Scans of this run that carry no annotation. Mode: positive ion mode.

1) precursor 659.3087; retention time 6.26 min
238.1187 (54)
259.0826 (35)
293.0728 (98)
311.0812 (63)
324.1568 (34)
333.1668 (106)
334.1713 (121)
347.1779 (37)
349.1395 (999)
350.1425 (275)
351.1428 (66)
352.1401 (60)
367.1447 (383)
368.1448 (142)
369.1437 (67)
385.1520 (248)
386.1593 (47)
439.1550 (39)
504.2200 (41)
641.2934 (46)
645.3159 (56)
659.3096 (843)

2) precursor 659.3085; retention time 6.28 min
277.1006 (67)
293.0732 (88)
305.1407 (69)
311.0819 (113)
329.0925 (59)
331.1271 (60)
333.1652 (562)
334.1711 (60)
348.2210 (56)
349.1393 (999)
350.1400 (155)
351.1395 (142)
352.1523 (99)
353.1293 (63)
353.1962 (67)
367.1439 (539)
367.2037 (70)
368.1446 (144)
385.1551 (293)
641.2886 (90)
645.3257 (95)
659.3096 (884)

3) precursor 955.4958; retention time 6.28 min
297.0897 (113)
315.1027 (143)
345.0956 (39)
353.1528 (115)
354.1588 (68)
355.1571 (74)
367.1573 (55)
371.1655 (293)
372.1654 (49)
533.1962 (74)
534.1949 (51)
572.2490 (44)
589.2538 (185)
643.3406 (50)
645.1804 (30)
645.3224 (999)
646.3231 (451)
646.4325 (31)
647.3279 (104)
659.3239 (58)

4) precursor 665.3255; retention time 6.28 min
233.0272 (68)
255.1354 (129)
269.0972 (66)
297.0880 (73)
299.0877 (276)
315.0966 (68)
317.1000 (87)
333.1703 (288)
334.1721 (190)
349.1285 (124)
351.1486 (87)
353.1607 (90)
355.1489 (999)
356.1546 (210)
357.1581 (114)
359.1796 (80)
360.2242 (68)
371.1756 (70)
645.3269 (113)
646.3250 (133)
663.3104 (114)
665.3276 (257)

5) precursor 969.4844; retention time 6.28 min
143.0025 (70)
248.1344 (66)
297.0891 (53)
349.1364 (122)
350.1450 (90)
355.1512 (291)
367.1460 (135)
385.1501 (46)
641.2949 (114)
642.2933 (84)
645.3194 (97)
659.3088 (999)
660.3129 (314)
661.3221 (315)
663.3126 (45)
665.3291 (197)
666.3414 (58)

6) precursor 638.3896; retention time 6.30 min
209.1170 (108)
210.1222 (43)
237.1131 (211)
238.1168 (54)
239.1169 (31)
255.1229 (119)
293.1754 (56)
294.1768 (39)
311.1859 (431)
312.1875 (100)
313.1488 (30)
313.1933 (35)
325.1373 (30)
329.1712 (36)
331.1521 (162)
333.1682 (999)

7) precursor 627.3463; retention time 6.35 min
167.1873 (63)
215.1373 (59)
217.1998 (64)
277.1058 (47)
293.1681 (63)
311.1850 (44)
315.1577 (585)
316.1611 (133)
317.1051 (52)
317.1720 (155)
318.1209 (53)
319.1851 (45)
333.1676 (999)
334.1701 (273)
335.1679 (44)
337.1073 (53)
339.2443 (51)
349.1419 (56)
413.2680 (73)
498.1989 (43)
625.3321 (47)

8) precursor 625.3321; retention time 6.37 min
311.1995 (52)
315.1198 (57)
315.1567 (307)
316.1616 (59)
317.1470 (42)
319.1652 (46)
319.2243 (96)
333.1670 (999)
333.2654 (63)
334.1715 (150)
334.2265 (47)
335.1843 (68)
335.2216 (59)
337.0997 (53)
355.1786 (47)
368.1678 (65)
383.1322 (44)
393.1175 (64)
414.2723 (57)
622.4061 (42)

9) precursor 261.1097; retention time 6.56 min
105.0695 (191)
123.0798 (278)
128.0762 (166)
134.0963 (206)
134.9937 (148)
136.0857 (326)
137.0920 (181)
143.0881 (155)
149.0940 (120)
150.1063 (181)
163.0829 (262)
165.1261 (155)
172.0824 (133)
174.1199 (117)
199.1157 (163)
207.1425 (171)
245.1618 (117)
250.8232 (155)
251.0594 (155)
259.1366 (209)
259.1677 (382)
261.1112 (999)

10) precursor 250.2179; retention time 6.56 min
123.0866 (71)
163.0219 (141)
163.1122 (74)
165.0922 (129)
166.0756 (82)
173.0546 (84)
177.0533 (115)
191.0659 (92)
194.0917 (78)
196.1827 (86)
205.1266 (96)
209.0843 (82)
217.0868 (89)
221.0857 (110)
223.1293 (178)
226.9888 (91)
233.1189 (103)
233.1879 (74)
235.2025 (102)
236.1025 (99)
248.2388 (195)
250.2170 (999)

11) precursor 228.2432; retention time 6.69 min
64.9841 (59)
107.0864 (39)
111.1157 (149)
163.0042 (44)
181.1649 (52)
195.0645 (59)
209.1513 (119)
209.1942 (77)
226.1524 (41)
228.2440 (999)

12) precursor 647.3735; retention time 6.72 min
220.1068 (35)
317.1749 (84)
333.1672 (300)
334.1688 (156)
335.1833 (999)
336.1877 (236)
337.1051 (86)
337.1991 (60)
337.2333 (49)
351.1661 (42)
387.1819 (31)
410.1634 (32)
512.8677 (31)
604.2609 (34)
631.3361 (40)

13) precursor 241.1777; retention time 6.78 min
65.0593 (58)
98.9749 (45)
123.1173 (123)
137.0992 (57)
145.1004 (88)
147.1119 (48)
149.1269 (52)
152.0630 (62)
159.1170 (85)
163.0737 (50)
165.1328 (49)
180.9756 (83)
181.1671 (59)
185.1143 (61)
210.0665 (53)
221.1583 (51)
221.2061 (67)
222.9881 (55)
223.1715 (82)
224.2004 (88)
239.2200 (130)
241.1787 (999)

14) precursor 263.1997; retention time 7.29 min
98.9820 (426)
112.0757 (335)
121.0886 (324)
122.0998 (414)
123.1216 (329)
126.0911 (522)
135.1190 (539)
137.0605 (341)
149.0293 (352)
162.1064 (369)
162.1290 (369)
163.0269 (335)
176.1473 (295)
207.1808 (278)
219.1747 (301)
223.1784 (335)
229.1985 (312)
240.9995 (341)
245.2322 (329)
261.1129 (999)
261.1802 (494)
263.2023 (403)

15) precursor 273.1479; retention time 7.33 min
109.0664 (95)
135.1159 (58)
137.1301 (70)
158.1577 (69)
171.0483 (70)
201.0435 (50)
215.1326 (65)
231.1361 (457)
232.1390 (93)
237.2213 (46)
249.1446 (52)
261.1649 (70)
271.1865 (325)
273.1455 (999)

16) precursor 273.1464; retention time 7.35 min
145.1052 (76)
198.1343 (96)
201.0927 (51)
215.1443 (68)
217.1544 (64)
221.1411 (63)
229.1478 (50)
231.1352 (201)
231.1679 (50)
232.1351 (64)
249.0118 (77)
249.1517 (50)
250.1460 (98)
250.1740 (77)
253.2085 (74)
271.1243 (74)
271.1866 (262)
273.1465 (999)

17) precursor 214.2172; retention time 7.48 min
155.0822 (42)
155.1107 (56)
156.1090 (64)
173.9670 (52)
175.1025 (41)
175.9972 (55)
191.9673 (44)
192.0981 (64)
193.0807 (66)
211.1667 (59)
212.0521 (56)
212.1735 (258)
214.2163 (999)

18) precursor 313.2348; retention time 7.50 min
100.9447 (61)
105.0345 (108)
109.0811 (55)
149.0603 (246)
150.0582 (49)
153.0932 (61)
163.0397 (61)
167.0603 (62)
177.1416 (59)
181.1208 (53)
191.1081 (112)
209.1173 (183)
237.1116 (221)
238.1166 (77)
255.1243 (216)
271.1698 (45)
272.1536 (56)
293.1748 (46)
293.2237 (47)
303.7673 (59)
311.1880 (56)
313.2367 (999)

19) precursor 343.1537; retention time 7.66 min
105.0337 (356)
106.0356 (59)
163.0759 (999)
164.0792 (126)

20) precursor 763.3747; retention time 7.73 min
146.9854 (42)
184.0738 (39)
221.0545 (103)
268.0486 (34)
321.1414 (138)
333.1639 (36)
365.1365 (196)
421.2334 (999)
422.2344 (191)
423.1006 (36)
423.2847 (34)
630.8167 (33)

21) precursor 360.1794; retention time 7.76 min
105.0339 (152)
163.0757 (999)
164.0809 (161)
179.1776 (75)
187.1127 (56)
222.1192 (77)
333.2327 (83)
341.2546 (67)
342.2809 (70)

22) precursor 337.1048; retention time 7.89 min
105.0714 (54)
151.0784 (70)
269.1001 (52)
279.2084 (41)
292.1849 (60)
295.3311 (59)
321.2841 (47)
335.1273 (393)
335.1894 (47)
337.1056 (999)

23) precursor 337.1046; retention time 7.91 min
97.1015 (62)
137.0946 (52)
141.1126 (46)
275.1706 (89)
293.1672 (62)
299.2333 (67)
311.1409 (46)
325.1754 (73)
335.1257 (138)
335.1710 (62)
335.2012 (97)
335.2552 (84)
337.1066 (999)

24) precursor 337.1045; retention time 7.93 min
125.0558 (78)
132.0842 (84)
138.0658 (86)
149.0538 (59)
149.1315 (84)
173.1280 (112)
175.1160 (67)
179.1138 (80)
249.1399 (55)
255.3095 (81)
292.2325 (78)
293.2502 (55)
300.2353 (86)
308.1087 (86)
317.2379 (54)
319.2316 (108)
334.2436 (62)
335.1211 (61)
335.2184 (55)
335.2531 (88)
335.3085 (63)
337.1052 (999)

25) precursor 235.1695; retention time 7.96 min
105.0688 (64)
107.0817 (106)
108.0896 (64)
121.1034 (67)
123.0458 (50)
124.0558 (69)
135.0825 (71)
136.0975 (79)
139.1030 (77)
173.1384 (71)
179.1049 (137)
181.1596 (69)
189.0863 (84)
193.1566 (74)
209.1914 (119)
216.1849 (57)
219.2067 (72)
233.0755 (94)
233.1530 (52)
233.1900 (289)
235.1687 (999)

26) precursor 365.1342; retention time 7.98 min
143.0716 (79)
157.0855 (135)
183.0190 (65)
209.1427 (61)
217.2205 (84)
252.1069 (81)
275.1554 (61)
290.1319 (83)
321.2745 (92)
327.1912 (53)
345.2162 (55)
347.2286 (59)
349.2735 (51)
363.1491 (68)
363.2526 (80)
365.1356 (999)

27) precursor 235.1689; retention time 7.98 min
93.0718 (86)
95.0896 (85)
109.0625 (76)
109.0989 (64)
111.0812 (56)
119.0514 (78)
124.0489 (82)
129.0696 (69)
163.1135 (76)
177.1194 (67)
177.1491 (77)
179.1094 (273)
180.1095 (61)
181.1076 (89)
181.1752 (51)
219.1789 (72)
233.0794 (56)
233.1136 (64)
233.1531 (72)
233.1897 (565)
235.1715 (999)

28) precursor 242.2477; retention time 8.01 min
102.0918 (117)
137.1372 (61)
144.0940 (87)
144.1376 (73)
145.1388 (64)
158.1106 (80)
159.9464 (96)
181.1077 (81)
183.1714 (54)
201.0896 (56)
201.1847 (293)
202.1876 (78)
219.1981 (63)
240.1519 (113)
240.2421 (67)
242.2485 (999)

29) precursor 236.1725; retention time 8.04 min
95.0844 (227)
111.0809 (354)
124.0792 (337)
138.1301 (221)
139.1101 (546)
149.0635 (337)
149.0990 (418)
150.1070 (343)
163.0779 (616)
174.1120 (227)
179.1091 (546)
180.1075 (395)
204.1735 (267)
206.1877 (250)
211.0396 (360)
219.1392 (238)
229.7902 (366)
236.1707 (999)

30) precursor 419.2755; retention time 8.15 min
111.0863 (82)
166.0884 (80)
209.1902 (999)
210.1930 (138)
211.1968 (71)
221.1585 (62)
253.2131 (86)
301.1464 (59)
337.6691 (80)
361.1173 (55)
379.1747 (55)
400.2550 (92)
419.2764 (799)

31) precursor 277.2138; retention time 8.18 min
111.0088 (72)
131.8511 (64)
134.1147 (65)
137.1005 (57)
141.0731 (60)
149.0244 (999)
149.0968 (84)
150.1301 (83)
175.1153 (59)
191.1071 (60)
197.1337 (60)
201.0482 (76)
207.1740 (108)
222.1192 (99)
237.1864 (76)
252.2362 (85)
254.1800 (60)
256.1330 (61)
261.2220 (65)
275.1997 (201)
275.2364 (121)
277.2162 (106)

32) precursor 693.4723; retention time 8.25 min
184.0747 (116)
309.1672 (80)
311.2521 (59)
337.1090 (185)
352.1916 (52)
359.2224 (51)
375.2574 (94)
401.2377 (62)
411.2557 (71)
413.2689 (95)
417.3376 (51)
532.3395 (97)
581.6772 (71)
693.4733 (999)

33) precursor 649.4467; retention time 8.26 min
184.0783 (37)
309.2292 (35)
309.2770 (34)
331.2310 (33)
333.1612 (69)
334.1777 (45)
337.1038 (424)
337.9286 (52)
338.1089 (88)
339.1086 (36)
341.1535 (51)
357.2329 (33)
359.2122 (72)
365.1366 (60)
366.1465 (82)
423.2965 (50)
429.2312 (36)
516.8206 (49)
649.4492 (999)

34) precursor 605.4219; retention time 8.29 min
283.2252 (52)
283.2695 (44)
284.2690 (165)
301.1451 (57)
307.2216 (41)
309.2422 (100)
309.2822 (83)
310.2413 (53)
313.2260 (65)
317.2054 (76)
321.2379 (146)
323.2542 (73)
333.1679 (76)
334.1715 (44)
335.2408 (41)
337.1042 (69)
363.7200 (52)
384.2209 (54)
435.3409 (52)
440.3216 (49)
491.8423 (59)
605.4213 (999)

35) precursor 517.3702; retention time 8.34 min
121.1019 (24)
134.0524 (24)
189.0943 (24)
223.2074 (117)
233.1665 (26)
280.2497 (21)
293.2463 (117)
294.3130 (32)
295.2264 (51)
297.2452 (52)
298.2477 (24)
299.1660 (29)
303.2507 (27)
310.2938 (38)
320.1236 (28)
400.3105 (24)
403.2724 (24)
406.2693 (26)
420.2126 (24)
497.3400 (43)
515.2932 (23)
517.3711 (999)

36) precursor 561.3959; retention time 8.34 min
163.1132 (103)
173.0231 (71)
187.1167 (70)
215.1411 (74)
223.2049 (178)
224.2135 (82)
254.2362 (80)
305.2384 (76)
309.2368 (75)
324.2624 (103)
337.1050 (140)
338.1078 (242)
339.1770 (312)
339.2261 (116)
340.6870 (69)
341.1790 (98)
341.2069 (68)
357.1854 (229)
361.2739 (81)
464.4050 (75)
541.3120 (68)
561.3982 (999)

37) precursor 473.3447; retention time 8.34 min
119.0881 (35)
185.0441 (35)
209.0588 (38)
223.2043 (144)
225.0601 (40)
245.1875 (163)
249.1826 (138)
250.2154 (50)
251.1979 (78)
252.2059 (43)
253.1521 (74)
253.2126 (67)
260.1951 (30)
263.1950 (68)
361.2607 (48)
361.7744 (40)
363.8148 (35)
364.7367 (32)
369.3130 (49)
370.2686 (72)
370.7919 (35)
473.3456 (999)

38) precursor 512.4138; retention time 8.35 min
125.0964 (45)
153.1271 (35)
223.2065 (999)
224.2082 (352)
289.2128 (72)
291.1917 (82)
291.2279 (40)
292.2372 (31)
293.2471 (136)
399.2289 (34)
495.3851 (51)

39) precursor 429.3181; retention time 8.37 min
94.0623 (27)
145.0956 (27)
153.1293 (39)
161.0900 (27)
165.1630 (20)
167.1461 (22)
206.1616 (27)
207.1730 (32)
208.1794 (23)
209.1463 (35)
209.1920 (179)
210.1982 (43)
211.1650 (27)
223.2054 (370)
224.2068 (99)
379.3206 (26)
407.8179 (34)
407.8661 (26)
408.3371 (23)
427.2020 (34)
427.2694 (23)
429.3188 (999)

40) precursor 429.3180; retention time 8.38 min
95.0834 (32)
111.0777 (19)
149.0621 (21)
153.1221 (24)
198.8150 (16)
209.1498 (15)
209.1893 (104)
210.1944 (17)
223.2050 (206)
224.2086 (67)
250.2196 (18)
309.2223 (23)
338.1545 (18)
339.2222 (16)
373.2211 (18)
376.1854 (16)
381.1855 (18)
387.1573 (16)
391.1040 (21)
427.2441 (18)
427.7813 (19)
429.3176 (999)

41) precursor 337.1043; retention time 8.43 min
96.0265 (85)
105.0692 (70)
107.0659 (115)
151.0945 (215)
210.0866 (86)
223.2063 (83)
267.1111 (110)
276.2642 (68)
281.2625 (58)
284.1754 (82)
303.2700 (68)
305.7320 (82)
313.1970 (57)
317.6979 (85)
319.2827 (236)
320.2834 (106)
321.2628 (58)
335.1600 (81)
335.1871 (64)
335.3019 (53)
337.1059 (999)

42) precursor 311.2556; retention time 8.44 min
109.1005 (59)
111.0425 (65)
141.0754 (75)
191.1114 (45)
202.0956 (67)
209.1156 (215)
221.2339 (50)
231.0517 (66)
237.1133 (210)
255.1175 (116)
263.2300 (49)
271.2120 (52)
273.2605 (45)
283.2030 (62)
291.2212 (90)
291.2629 (59)
293.2461 (65)
309.1792 (50)
309.2049 (134)
309.2466 (117)
309.2966 (121)
311.2564 (999)

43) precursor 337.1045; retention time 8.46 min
112.9914 (48)
141.0164 (52)
223.2009 (81)
239.2057 (42)
269.1564 (52)
277.2123 (38)
313.1736 (49)
317.1613 (39)
317.2835 (85)
319.2815 (36)
320.2975 (108)
321.2837 (68)
335.1113 (32)
335.1811 (81)
335.2916 (37)
337.1056 (999)

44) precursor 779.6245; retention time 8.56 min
166.0679 (101)
184.0750 (999)
185.0753 (116)
263.1348 (75)
311.2582 (86)
508.3197 (76)
591.5300 (58)
776.5941 (85)
777.6522 (89)
779.6247 (229)

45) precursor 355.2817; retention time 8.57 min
101.0466 (27)
127.0935 (22)
152.0652 (18)
160.0972 (30)
176.1081 (32)
184.0743 (23)
291.0789 (16)
295.2762 (40)
297.1809 (19)
313.2904 (84)
316.2713 (26)
327.1959 (18)
331.3042 (104)
332.3124 (33)
333.3042 (20)
335.3000 (30)
353.2498 (20)
353.2917 (18)
355.2827 (999)

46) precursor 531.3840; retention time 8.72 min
159.0444 (86)
199.1267 (80)
223.1992 (130)
224.1689 (89)
237.2169 (123)
249.1124 (54)
277.2147 (114)
307.2589 (95)
311.2548 (999)
312.2636 (161)
333.1634 (59)
529.2750 (79)
531.3838 (413)

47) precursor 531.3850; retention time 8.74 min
152.0541 (52)
237.2121 (56)
245.0921 (72)
293.2449 (97)
294.2483 (72)
295.2863 (86)
297.2368 (67)
301.1383 (80)
310.2878 (49)
311.2570 (817)
312.2568 (105)
367.3741 (79)
409.3378 (72)
472.2467 (75)
531.3854 (999)

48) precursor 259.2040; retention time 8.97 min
133.0954 (64)
149.0948 (97)
162.0722 (54)
163.0751 (80)
163.1121 (57)
173.1355 (109)
175.1142 (74)
177.1207 (49)
179.1427 (79)
215.1847 (78)
223.1332 (53)
227.0724 (112)
243.2052 (77)
257.1928 (75)
257.2533 (67)
259.2047 (999)

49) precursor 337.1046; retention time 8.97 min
100.0748 (41)
149.0669 (33)
150.9656 (48)
195.1031 (62)
235.1720 (45)
237.2228 (41)
268.1391 (45)
297.3103 (65)
316.7636 (48)
317.2899 (31)
319.2909 (32)
321.3152 (38)
335.1134 (57)
335.2611 (41)
337.1057 (999)

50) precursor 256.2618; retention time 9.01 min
121.1056 (117)
125.0978 (69)
135.1202 (58)
137.1316 (52)
155.0839 (120)
160.1297 (68)
174.0684 (112)
197.1251 (80)
219.2100 (94)
220.2127 (47)
237.2199 (79)
239.1382 (71)
254.2135 (46)
256.2633 (999)

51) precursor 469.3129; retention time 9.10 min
103.0252 (79)
152.0672 (70)
223.2068 (49)
231.1711 (95)
232.1723 (63)
233.0730 (51)
233.1923 (58)
235.1734 (57)
237.2229 (567)
245.1947 (143)
259.2046 (85)
260.2085 (89)
273.2172 (75)
321.2366 (56)
353.2707 (107)
367.2253 (69)
412.2195 (72)
422.7520 (70)
442.2939 (73)
467.1882 (47)
467.3338 (53)
469.3122 (999)

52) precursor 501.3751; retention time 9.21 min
121.1391 (32)
125.0943 (42)
155.1088 (89)
181.1574 (43)
195.1755 (46)
209.2401 (30)
249.1340 (30)
249.2229 (85)
251.2383 (999)
252.2408 (320)
253.2435 (53)
263.2358 (82)
267.2291 (63)
501.3802 (224)

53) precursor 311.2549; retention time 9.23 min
107.0849 (34)
111.0788 (37)
125.0974 (63)
181.1591 (54)
209.1160 (69)
237.1158 (85)
251.2381 (999)
252.2408 (222)
255.1227 (41)
273.2192 (269)
288.2193 (70)
289.2313 (30)
291.2253 (31)
311.2560 (203)

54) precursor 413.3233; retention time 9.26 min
177.0569 (77)
184.0735 (101)
185.1119 (80)
279.2112 (65)
288.2648 (72)
297.7386 (79)
369.2703 (58)
394.2816 (69)
395.1786 (72)
396.3263 (56)
403.8122 (73)
413.3255 (999)

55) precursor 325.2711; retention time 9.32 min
105.0335 (39)
109.1038 (42)
121.1005 (44)
125.0983 (26)
255.2010 (39)
283.2077 (27)
284.0692 (39)
285.2160 (54)
285.2847 (48)
303.2241 (45)
306.2770 (48)
323.1929 (67)
323.3159 (102)
325.2715 (999)

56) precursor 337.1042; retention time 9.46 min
133.1056 (45)
135.1150 (28)
224.1264 (53)
293.1702 (55)
295.1633 (31)
319.2702 (29)
335.1410 (33)
335.1788 (85)
335.2180 (71)
335.2904 (75)
337.1055 (999)

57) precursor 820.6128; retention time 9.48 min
146.9801 (60)
184.0734 (999)
185.0823 (222)
283.2747 (56)
469.2483 (120)
564.5039 (91)
656.6253 (66)
657.6243 (91)
658.6129 (54)
806.5760 (57)
817.5789 (70)
818.5609 (87)
820.6011 (218)

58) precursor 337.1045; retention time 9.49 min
206.0990 (54)
210.9033 (53)
225.1223 (45)
279.0987 (39)
294.1655 (50)
335.1807 (115)
335.2364 (74)
335.2903 (65)
337.1044 (999)

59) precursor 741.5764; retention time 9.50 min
137.1116 (69)
181.0477 (58)
184.0749 (999)
185.0740 (75)
253.0717 (117)
337.0989 (96)
339.2900 (70)
421.3307 (75)
433.2834 (55)
739.4484 (54)
739.5263 (126)

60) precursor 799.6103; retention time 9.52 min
125.0019 (97)
184.0741 (999)
185.0778 (182)
186.0729 (117)
361.2735 (66)
542.3179 (72)
549.4886 (101)
550.4936 (50)
617.5605 (63)
618.5560 (125)
780.5660 (83)
784.0107 (86)
795.5986 (80)
796.5996 (177)
797.5864 (78)
797.6425 (51)
799.6190 (108)

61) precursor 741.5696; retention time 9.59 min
181.0489 (87)
184.0735 (999)
185.0781 (187)
186.0833 (45)
235.0563 (60)
239.2370 (63)
253.0709 (73)
271.0849 (159)
428.7769 (64)
575.3488 (66)
599.4944 (67)
707.5250 (43)
737.5155 (41)
738.6447 (60)
739.4731 (63)
739.5933 (52)

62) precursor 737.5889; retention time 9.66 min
53.9400 (83)
95.0866 (86)
161.1307 (115)
163.0763 (111)
168.0808 (287)
181.0519 (168)
182.0536 (100)
184.0736 (999)
185.0723 (146)
233.0303 (94)
253.0697 (304)
271.0814 (328)
325.2710 (164)
339.2897 (106)
378.2813 (98)
409.2620 (101)
453.2872 (119)
495.3332 (138)
703.5590 (97)
733.5934 (191)
734.5774 (141)
735.5993 (307)

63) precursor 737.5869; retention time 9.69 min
124.9980 (104)
168.0783 (225)
181.0513 (158)
184.0745 (999)
185.0755 (70)
225.0732 (130)
235.0591 (143)
253.0724 (340)
271.0835 (91)
272.0887 (70)
325.2710 (104)
339.2917 (125)
340.2949 (92)
359.2635 (99)
364.2556 (78)
383.2076 (153)
480.3081 (89)
553.4814 (72)
702.5458 (83)
733.6105 (82)
734.5766 (101)
735.5952 (212)

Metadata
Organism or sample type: Tunicata
MS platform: Bruker Maxis qTOF
Preparation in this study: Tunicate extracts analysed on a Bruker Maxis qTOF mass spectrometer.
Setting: South Africa marine collection
Material: tunicate extract
Method: Bruker Maxis qTOF
Study: South African Tunicate Collection
Keywords: Tunicates
MassIVE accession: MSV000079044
